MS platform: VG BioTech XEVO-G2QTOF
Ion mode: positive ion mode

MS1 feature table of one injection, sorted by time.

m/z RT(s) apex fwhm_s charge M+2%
426.019 129 5.7e2 2 - -
467.053 129 6.2e2 1 - -
605.236 129 7.7e2 2 - -
150.073 129 7.2e2 2 - -
190.105 129 4.0e2 1 - -
293.110 129 3.9e2 2 - -
293.117 129 5.5e2 2 - -
313.094 129 4.8e2 2 - -
337.092 130 6.4e2 3 1 -
271.077 130 6.0e2 2 - -
311.133 130 4.6e2 1 - -
371.094 130 5.9e2 1 - -
467.057 130 8.1e2 2 1 -
373.105 130 5.1e2 1 - -
353.087 130 8.8e2 3 - -
488.180 130 5.3e2 2 - -
153.056 130 3.8e2 1 - -
197.043 131 4.9e2 1 - -
373.119 131 8.4e2 2 - -
139.038 131 6.4e2 7 - -
121.086 131 3.8e2 3 - -
798.146 131 3.9e2 1 - -
321.089 131 7.2e2 1 - -
111.044 131 3.7e2 3 - -
373.112 131 7.5e2 3 - -
157.049 131 7.3e2 3 - -
488.173 132 4.1e2 1 - -
345.181 132 6.4e2 1 - -
147.065 132 5.5e2 6 - -
150.092 132 3.6e2 2 - -
400.153 132 5.6e2 1 - -
129.054 132 5.3e2 7 - -
130.966 133 5.4e2 4 - -
123.044 134 1.1e3 3 - -
167.070 134 5.7e2 1 - -
200.095 134 4.1e2 1 - -
153.053 134 4.9e2 2 - -
181.046 134 4.4e2 1 - -
427.206 134 7.9e2 2 - -
337.099 134 5.0e2 2 - -
